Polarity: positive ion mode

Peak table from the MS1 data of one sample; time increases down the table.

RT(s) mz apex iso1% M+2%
930 508.449 4.6e1 - -
930 593.525 3.3e1 - -
930 142.991 3.3e1 - -
930 635.575 2.9e1 - -
930 570.446 2.2e1 - -
930 338.317 1.9e1 - -
930 301.131 1.7e1 - -
930 186.976 6.1e1 - -
930 588.509 4.9e1 - -
930 660.592 4.1e1 - -
930 427.281 3.3e1 - -
930 509.461 2.5e1 - -
930 617.524 2.4e1 - -
930 507.428 1.7e1 - -
930 486.455 1.3e1 - -
931 554.512 6.0e1 - -
931 534.459 5.4e1 36 -
931 334.294 5.1e1 26 -
931 658.568 4.2e1 - -
931 541.169 3.3e1 - -
931 575.490 3.0e1 - -
931 647.568 3.0e1 - -
931 284.896 2.9e1 - -
931 427.272 2.7e1 - -
931 694.633 2.6e1 - -
931 685.586 1.6e1 - -
931 604.538 6.8e1 - -
931 594.550 6.3e1 - -
931 567.520 3.2e1 - -
931 619.542 2.8e1 - -
931 523.471 2.6e1 - -
931 614.518 2.6e1 - -
931 100.960 2.0e1 - -
931 102.129 1.4e1 - -
931 454.411 1.3e1 - -
932 622.570 5.8e1 - -
932 494.436 3.0e1 - -
932 600.494 2.9e1 - -
932 704.651 2.7e1 - -
932 467.243 1.5e1 - -
932 559.338 1.4e1 - -
932 576.509 7.2e1 - -
932 560.486 5.0e1 - -
932 629.518 2.9e1 - -
932 659.570 2.1e1 - -
932 653.628 2.0e1 - -
933 608.564 5.6e1 - -
933 145.958 3.7e1 - -
933 525.484 2.9e1 - -
933 541.508 2.1e1 - -
933 167.984 1.7e1 - -
933 521.443 1.5e1 - -
933 578.516 6.9e1 - -
933 634.580 5.8e1 - -
933 512.486 3.5e1 - -
933 468.422 1.7e1 - -
934 632.561 5.2e1 - -
934 510.459 4.9e1 - -
934 610.573 4.8e1 - -
934 186.976 4.6e1 - -
934 595.545 4.1e1 - -
934 664.606 3.3e1 - -
934 536.477 7.3e1 - -
934 594.558 7.3e1 - -
934 580.528 6.2e1 - -
934 624.585 5.0e1 - -
934 621.563 3.8e1 - -
934 635.572 3.7e1 - -
934 605.537 2.9e1 - -
934 688.622 2.9e1 - -
934 556.548 2.3e1 - -
934 715.135 2.1e1 - -
934 514.494 1.9e1 - -
935 496.267 3.8e1 - -
935 676.616 3.7e1 - -
935 672.587 3.5e1 - -
935 532.454 2.6e1 - -
935 484.455 2.4e1 - -
935 698.596 1.9e1 - -
935 706.653 1.6e1 - -
935 552.502 7.6e1 - -
935 562.490 6.9e1 - -
935 588.500 5.4e1 - -
935 690.625 3.6e1 - -
935 581.546 3.6e1 - -
935 563.482 3.3e1 - -
935 165.988 3.1e1 - -
935 494.443 2.9e1 - -
935 514.485 2.1e1 - -
935 103.962 1.7e1 - -
935 273.149 1.4e1 - -
936 524.477 6.5e1 - -
936 623.571 3.4e1 - -
936 656.556 3.2e1 - -
936 617.366 3.1e1 - -
936 617.543 2.4e1 - -
936 691.641 1.8e1 - -
936 928.174 1.3e1 - -
936 590.517 7.6e1 - -
936 554.520 6.1e1 - -
936 620.562 6.1e1 - -
936 636.591 6.0e1 - -
936 338.323 5.7e1 - -
936 582.546 5.1e1 - -
936 633.554 3.6e1 - -
936 619.551 3.4e1 - -
936 661.588 3.0e1 - -
936 663.596 2.8e1 - -
936 598.476 2.4e1 - -
936 599.364 2.3e1 - -
936 600.359 1.9e1 - -
936 466.396 1.9e1 - -
936 705.626 1.7e1 - -
937 565.512 5.4e1 - -
937 522.458 5.3e1 - -
937 616.527 4.8e1 - -
937 115.970 3.5e1 - -
937 605.528 3.1e1 - -
937 686.596 2.9e1 - -
937 569.538 2.4e1 - -
937 110.018 1.7e1 - -
937 592.535 6.8e1 - -
937 567.534 4.6e1 - -
937 541.521 2.9e1 - -
937 702.639 2.9e1 - -
937 647.578 2.8e1 - -
937 615.519 2.0e1 - -
937 673.586 1.7e1 - -
938 608.552 6.1e1 - -
938 574.486 5.4e1 - -
938 662.599 5.1e1 - -
938 591.516 3.8e1 - -
938 498.473 3.5e1 - -
938 649.599 3.2e1 - -
938 539.508 3.2e1 - -
938 714.638 1.7e1 - -
938 534.466 5.0e1 - -
938 182.965 4.7e1 - -
938 652.606 3.8e1 - -
938 640.515 1.5e1 - -
938 685.589 1.4e1 - -
939 604.537 5.6e1 - -
939 582.550 5.0e1 - -
939 644.552 3.9e1 - -
939 674.608 3.1e1 - -
939 651.586 2.7e1 - -
939 508.235 2.4e1 - -
939 441.266 1.9e1 - -
939 102.130 1.6e1 - -
939 624.587 4.7e1 - -
939 313.253 3.3e1 - -
939 529.216 2.9e1 - -
939 629.531 2.2e1 - -
939 615.537 1.6e1 - -
939 100.960 1.5e1 - -
940 594.548 7.5e1 53 -
940 576.502 7.3e1 - -
940 538.495 7.2e1 - -
940 406.306 4.8e1 - -
940 614.526 4.2e1 - -
940 413.253 2.9e1 - -
940 767.380 1.7e1 - -
940 627.515 1.4e1 - -
940 699.607 1.2e1 - -
941 602.515 5.5e1 - -
941 553.510 3.8e1 - -
941 631.540 2.7e1 - -
941 714.614 2.5e1 60 -
941 937.502 1.5e1 - -
941 593.530 4.5e1 - -
941 621.556 3.5e1 - -
941 633.570 3.4e1 - -
941 647.568 3.2e1 - -
941 688.599 2.7e1 - -
942 498.468 3.9e1 - -
942 670.583 3.2e1 - -
942 537.476 2.9e1 - -
942 555.524 2.7e1 - -
942 141.954 2.1e1 - -
942 703.623 1.9e1 - -
942 691.625 1.6e1 - -
942 526.485 4.8e1 - -
942 706.659 2.4e1 - -
942 484.452 2.1e1 - -
942 687.617 2.1e1 - -
942 543.429 1.8e1 - -
942 114.017 1.4e1 - -
943 724.614 1.8e1 - -
943 301.139 1.6e1 - -
943 141.986 6.4e1 - -
943 549.480 3.1e1 - -
943 146.982 2.9e1 - -
943 699.587 2.4e1 - -
943 715.134 2.0e1 - -
943 669.569 1.7e1 - -
944 534.466 5.3e1 - -
944 563.492 3.6e1 - -
944 527.506 2.2e1 - -
944 528.512 2.0e1 - -
944 497.471 1.8e1 - -
